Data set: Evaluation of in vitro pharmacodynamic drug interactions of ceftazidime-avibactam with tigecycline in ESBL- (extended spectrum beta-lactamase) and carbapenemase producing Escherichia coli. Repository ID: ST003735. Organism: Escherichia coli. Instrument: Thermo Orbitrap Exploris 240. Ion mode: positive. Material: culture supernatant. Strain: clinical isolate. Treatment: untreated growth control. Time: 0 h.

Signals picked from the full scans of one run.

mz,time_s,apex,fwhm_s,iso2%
240.1315,835,5.8e5,12,-
690.3116,836,2.4e6,14,-
150.0581,837,3.0e6,12,-
360.1986,837,1.2e6,6,-
106.0497,837,1.0e6,6,-
218.1430,837,6.3e5,14,-
84.0806,838,1.7e6,19,-
479.2224,838,6.3e5,8,-
148.1160,840,1.4e6,16,-
106.0497,840,9.8e5,4,-
218.1566,840,7.5e5,15,-
90.0548,841,3.2e6,17,-
74.0599,841,1.1e6,5,-
201.1232,842,2.7e6,7,-
577.2820,843,7.0e5,7,22
294.1479,844,6.5e6,9,5
334.1606,845,7.7e5,6,-
230.1497,845,5.9e5,13,-
88.0392,847,3.5e6,10,-
371.0248,847,1.1e6,7,-
393.1985,847,7.5e5,7,-
489.2410,847,7.2e5,6,-
606.8194,847,5.8e5,11,-
290.1456,848,1.7e6,6,-
405.2089,849,8.6e5,6,-
252.1629,849,7.5e5,7,-
150.0581,850,2.9e6,44,-
503.3182,850,8.0e5,7,-
256.6449,850,7.0e5,8,-
90.0548,851,3.0e6,7,-
72.0806,851,2.7e6,13,-
361.1827,852,3.4e6,6,-
303.1772,852,7.8e5,8,-
305.1583,852,5.9e5,6,-
425.2139,853,2.9e6,6,-
275.1712,853,9.0e5,7,-
262.1508,854,5.7e6,5,-
333.1401,854,1.8e6,7,-
173.1282,854,1.2e6,4,-
532.2719,854,6.2e5,7,-
120.0654,855,2.5e6,11,-
262.1396,855,2.2e6,6,-
173.1283,856,2.2e6,5,-
609.2606,856,1.3e6,6,-
84.0806,856,1.3e6,19,-
192.0865,856,1.1e6,20,-
222.6556,856,7.5e5,7,-
130.0861,857,3.9e6,5,-
718.8645,857,2.0e6,14,-
573.2983,857,1.8e6,6,-
531.2517,857,5.7e5,5,-
163.1075,858,4.5e6,6,-
333.1878,858,1.1e6,6,12
128.0704,858,1.0e6,18,-
145.0970,858,6.4e5,6,-
347.1922,858,6.1e5,9,-
338.1819,859,3.2e6,6,-
261.1555,859,1.1e6,6,-
318.2132,859,1.0e6,5,-
258.1446,860,2.6e6,6,-
668.9928,860,1.1e6,19,-
106.0497,860,9.8e5,7,-
275.2074,860,9.0e5,19,-
70.0650,861,3.4e6,6,-
74.0599,861,1.0e6,38,-
570.7850,861,7.8e5,11,-
377.2028,861,6.0e5,8,-
297.0479,863,2.5e6,8,-
285.1653,863,2.1e6,7,-
669.3270,863,1.2e6,18,-
494.3080,863,7.7e5,13,-
166.0860,864,5.1e6,46,-
90.0548,864,2.9e6,11,-
72.0806,864,2.8e6,13,-
328.0628,864,9.7e5,7,14
310.1758,865,3.1e6,6,-
652.8197,865,1.0e6,8,-
669.6611,865,6.8e5,16,-
106.0497,866,1.2e6,15,-
447.2304,867,1.3e6,6,-
86.0963,868,4.4e6,4,-
699.8511,868,9.3e5,11,-
653.3212,868,6.7e5,10,-
70.0650,869,3.5e6,15,-
269.1605,869,7.7e5,12,-
613.3292,869,6.1e5,23,-
391.1933,869,2.4e6,8,-
322.7077,869,1.4e6,8,-
591.3076,869,6.5e5,11,-
419.2371,869,5.8e5,7,-
190.6181,870,3.4e6,9,-
360.1986,870,3.3e6,6,-
319.1720,870,1.4e6,6,-
246.1558,870,5.7e5,7,-
199.1314,871,6.6e6,9,-
86.0963,871,5.0e6,13,-
208.6525,872,4.7e6,9,-
120.0653,872,2.3e6,6,-
590.8061,872,1.5e6,13,-
89.1072,872,9.4e5,7,-
132.0653,872,9.0e5,163,-
166.0861,873,5.1e6,35,-
276.1630,873,8.2e5,5,-
551.3027,874,2.4e6,6,-
259.1287,874,8.9e5,7,-
314.0979,875,2.1e6,9,-
305.1583,875,2.1e6,7,-
277.1523,875,1.4e6,7,-
84.0806,875,1.2e6,13,-
251.1662,875,1.0e6,8,-
209.1541,875,9.2e5,10,-
84.0791,875,5.9e5,7,-
361.1825,876,6.6e5,7,-
291.1183,876,5.9e5,6,-
266.1659,877,1.4e6,16,-
531.3243,877,1.1e6,14,-
222.6555,877,1.0e6,7,-
218.1497,879,4.9e6,6,-
276.1657,880,2.8e6,7,-
216.1340,880,1.4e6,6,-
639.8119,880,9.9e5,10,-
235.1421,880,9.9e5,6,-
130.0861,881,2.6e6,18,-
240.0500,881,7.2e5,8,-
363.1871,881,7.5e5,7,-
257.0531,881,7.0e5,8,-
291.1658,882,1.0e6,7,-
494.2458,883,6.8e5,12,-
333.1765,883,5.9e5,8,-
828.4015,885,8.8e5,15,-
503.3182,885,8.2e5,7,-
427.0948,885,7.8e5,6,-
287.0636,885,7.4e5,7,-
275.1712,886,3.1e6,6,-
72.0806,886,2.9e6,5,-
303.1772,886,2.4e6,6,-
510.2158,886,5.9e5,7,-
388.2916,887,9.7e5,9,-
316.6897,888,2.2e6,9,-
632.3718,888,6.1e5,9,-
248.1603,889,3.5e6,7,-
262.1396,891,5.6e6,6,-
72.0806,891,2.8e6,12,-
719.8542,891,2.1e6,11,-
480.2390,891,1.2e6,13,-
287.1480,891,7.7e5,8,-
573.2886,891,6.5e5,8,-
290.1456,892,6.4e6,6,-
433.2038,892,6.9e5,6,-
416.2977,893,1.8e6,7,-
208.6525,893,1.5e6,7,-
374.2760,893,1.4e6,8,-
217.1181,894,1.4e6,5,-
129.1021,894,1.3e6,7,-
235.1419,894,7.4e5,5,-
431.2358,894,6.1e5,7,-
377.1665,894,7.6e5,6,-
405.1978,894,6.3e5,6,-
513.2719,895,5.8e5,10,-
445.3131,896,6.0e5,8,-
289.1617,897,9.2e5,6,-
261.1556,898,1.2e6,6,-
361.1828,900,2.4e6,6,-
436.7326,901,9.3e5,13,-
166.0861,902,4.7e6,13,-
106.0497,902,1.0e6,21,-
199.1314,902,6.1e5,8,-
72.0806,903,2.6e6,6,-
204.1341,904,4.2e6,3,-
333.1767,904,5.7e5,6,-
304.1613,905,5.6e6,6,-
120.0654,905,2.3e6,10,-
434.1767,905,1.8e6,6,-
315.7001,905,7.2e5,8,-
281.1513,905,6.5e5,8,-
84.0806,906,8.4e5,8,-
187.1076,907,1.6e6,7,-
276.1551,908,6.2e6,7,-
174.1348,909,3.2e6,6,-
363.1872,909,6.6e5,6,-
90.0548,910,2.7e6,32,-
325.1602,910,1.1e6,6,-
391.1822,910,7.3e5,6,-
74.0599,911,8.3e5,18,-
106.0497,912,9.1e5,12,-
290.1457,913,7.8e5,6,-
555.2881,913,6.2e5,10,-
147.1126,914,4.8e6,11,-
74.0599,914,8.4e5,4,-
194.6494,915,1.5e6,7,-
732.3518,916,8.4e5,22,-
488.5707,917,6.8e5,23,-
120.0653,918,2.2e6,12,-
84.0806,918,8.2e5,17,-
473.3442,918,1.3e6,9,-
129.1021,918,8.9e5,15,-
72.0806,919,2.5e6,6,-
146.1286,919,2.3e6,7,-
489.3390,921,6.2e5,8,-
262.1507,922,1.0e6,6,-
517.3339,923,2.2e6,8,4
494.2460,923,9.6e5,8,-
499.7539,923,5.8e5,20,-
436.7144,924,9.1e5,14,-
383.2399,925,1.8e6,7,-
433.2290,925,1.3e6,9,-
166.0860,927,4.7e6,8,-
147.1126,927,4.2e6,7,-
118.0861,927,3.7e6,50,-
234.1446,927,3.7e6,7,-
150.0581,927,2.8e6,53,-
72.0806,927,2.5e6,18,-
86.0963,928,4.3e6,28,-
130.0861,930,1.7e6,7,-
703.0179,930,8.6e5,18,-
555.2637,930,7.0e5,14,-
462.2562,931,1.9e6,11,-
273.0480,932,1.6e6,10,-
84.0806,933,6.2e5,7,-
86.0963,934,4.3e6,3,-
215.6477,934,1.5e6,7,-
416.2977,934,1.0e6,10,-
381.2242,934,9.1e5,7,-
208.6525,934,6.2e5,10,-
703.3523,935,8.3e5,24,-
547.2905,938,8.7e5,11,-
70.0650,939,3.2e6,18,-
90.0548,939,2.7e6,10,-
120.0653,939,2.4e6,8,-
293.1354,940,7.4e5,6,-
250.1218,941,5.7e5,5,-
582.2987,941,4.0e6,13,-
130.0861,941,1.8e6,27,-
84.0806,941,7.4e5,15,-
618.8067,941,7.3e5,11,-
74.0599,943,8.3e5,5,-
186.1361,944,4.7e6,7,-
86.0963,946,4.8e6,24,-
166.0860,946,4.7e6,24,-
402.2821,947,2.1e6,7,-
201.6447,947,1.2e6,8,-
120.0653,948,2.4e6,8,-
118.0861,949,3.6e6,7,-
70.0650,949,3.0e6,7,-
72.0806,949,2.6e6,13,-
106.0497,949,9.4e5,12,-
74.0599,952,7.6e5,7,-
179.1283,953,8.8e5,4,-
187.6415,953,2.9e6,3,-
526.2978,955,4.6e6,8,5
90.0548,955,2.6e6,8,-
263.6527,955,9.7e5,9,-
147.1126,956,3.6e6,5,-
70.0650,956,3.0e6,10,-
442.1929,956,1.1e6,6,-
271.6614,956,6.6e5,7,-
118.0861,957,3.5e6,14,-
84.0806,958,7.1e5,41,-
179.1283,959,4.8e6,8,-
120.0654,959,2.2e6,8,-
246.1810,959,1.5e6,10,-
375.2730,959,1.3e6,6,-
147.1126,960,3.7e6,7,-
381.2241,960,2.5e6,6,-
72.0806,960,2.5e6,10,-
90.0548,961,2.5e6,7,-
74.0599,961,8.6e5,8,-
461.3077,961,6.9e5,7,-
374.2601,961,6.6e5,8,-
517.3338,963,6.8e6,7,4
106.0497,965,8.8e5,8,-
234.0606,967,5.7e6,9,-
146.0446,967,1.9e6,9,-
166.0861,968,4.4e6,6,-
147.1126,968,3.3e6,7,-
150.0581,968,2.6e6,86,-
72.0806,968,2.5e6,26,-
90.0548,968,2.4e6,6,-
216.0501,968,1.6e6,9,-
118.0861,969,3.4e6,7,-
192.0865,969,1.1e6,17,-
402.2821,970,4.3e6,7,2
201.6447,970,3.3e6,7,-
284.1714,971,1.2e6,8,-
120.0653,974,2.2e6,16,-
118.0861,975,3.2e6,4,-
461.3078,975,7.4e5,8,-
674.8384,976,7.8e5,15,-
118.0861,977,3.3e6,9,-
147.1126,977,3.0e6,13,-
90.0548,977,2.6e6,13,-
369.1257,977,9.9e5,6,10
86.0963,978,4.2e6,9,-
130.0860,978,1.3e6,10,-
309.1716,979,9.0e5,7,-
74.0599,979,7.8e5,12,-
388.2915,980,7.9e5,8,-
433.2289,981,1.5e6,6,-
229.1477,983,7.1e5,9,-
156.5924,984,1.2e6,6,-
312.1775,985,4.0e6,7,-
118.0861,986,3.3e6,10,-
173.1339,986,5.9e5,6,-
86.0963,989,4.0e6,16,-
447.2345,991,3.0e6,7,4
90.0548,991,2.6e6,9,-
374.2758,993,4.0e6,9,-
438.2706,993,9.4e5,8,-
147.1126,994,2.9e6,9,-
120.0653,994,2.3e6,3,-
74.0599,995,7.8e5,9,-
147.1126,997,2.9e6,11,-
266.1609,997,1.2e6,7,-
285.1686,997,8.9e5,7,-
100.0755,997,7.4e5,93,-
166.0860,998,4.1e6,6,-
90.0548,998,2.6e6,11,-
413.2140,998,1.7e6,6,-
207.1106,999,6.0e5,8,-
110.0085,1000,4.0e6,4,-
241.9994,1002,1.8e6,10,28
223.9888,1002,1.7e6,10,28
265.0153,1003,2.1e6,9,30
152.0358,1003,2.1e6,13,7
128.0191,1003,1.4e6,13,17
169.0456,1003,1.2e6,13,15
123.0401,1003,1.2e6,13,15
112.0061,1003,5.8e5,13,-
70.0650,1004,2.8e6,5,-
120.0653,1005,2.1e6,38,-
73.5316,1005,6.8e5,12,-
106.0497,1007,7.5e5,8,-
86.0962,1010,3.9e6,7,-
118.0861,1013,3.3e6,8,-
147.1126,1013,2.4e6,8,-
104.0704,1013,1.5e6,10,-
130.0860,1013,1.3e6,17,-
86.0963,1014,4.1e6,6,-
166.0860,1018,4.3e6,20,-
70.0650,1018,3.0e6,20,-
147.1126,1018,2.7e6,6,-
413.2251,1018,1.8e6,7,-
106.0497,1018,8.0e5,6,-
683.8233,1021,8.4e5,19,-
74.0599,1021,8.2e5,13,-
156.0765,1022,3.9e6,9,-
90.0548,1022,2.4e6,8,-
266.1609,1022,1.6e6,8,-
322.1271,1022,6.3e5,9,-
285.1686,1022,2.1e6,9,-
306.1532,1022,1.3e6,10,-
567.3353,1022,7.5e5,7,-
86.0962,1025,4.1e6,14,-
147.1126,1025,2.7e6,11,-
106.0497,1025,8.2e5,9,-
90.0548,1029,2.5e6,7,-
147.1126,1032,2.3e6,4,-
491.7871,1032,1.1e6,15,-
132.0653,1032,7.6e5,4,-
106.0497,1035,7.9e5,12,-
74.0599,1035,7.8e5,12,-
132.0653,1035,7.5e5,5,-
86.0963,1036,4.1e6,10,-
72.0806,1036,2.7e6,14,-
90.0548,1036,2.5e6,7,-
118.0861,1037,3.4e6,7,-
147.1126,1040,2.2e6,5,-
86.0963,1041,4.0e6,6,-
120.0654,1043,2.0e6,5,-
404.2501,1043,1.5e6,8,-
132.0653,1044,7.9e5,11,-
86.0963,1046,4.2e6,7,-
118.0861,1046,3.4e6,11,-
166.0860,1048,4.2e6,10,-
132.0653,1049,8.0e5,4,-
438.2706,1050,2.4e6,15,3
219.6390,1050,9.3e5,15,-
86.0963,1051,3.8e6,6,-
90.0548,1051,2.5e6,11,-
120.0653,1051,2.1e6,8,-
376.2551,1051,8.3e5,26,-
130.0861,1052,1.2e6,24,-
72.0806,1054,2.4e6,19,-
86.0963,1055,4.1e6,10,-
118.0861,1057,3.3e6,7,-
90.0548,1057,2.6e6,6,-
132.0653,1059,6.7e5,6,-
70.0650,1060,2.9e6,12,-
132.0653,1060,8.5e5,14,-
90.0548,1064,2.7e6,10,-
72.0806,1064,2.3e6,6,-
120.0653,1064,2.2e6,15,-
104.0704,1064,1.4e6,11,-
147.1126,1065,1.9e6,30,-
74.0599,1065,8.2e5,6,-
150.0581,1066,2.5e6,25,-
132.0652,1066,7.5e5,9,-
100.0755,1066,7.2e5,56,-
118.0860,1067,3.3e6,5,-
150.0580,1071,2.5e6,5,-
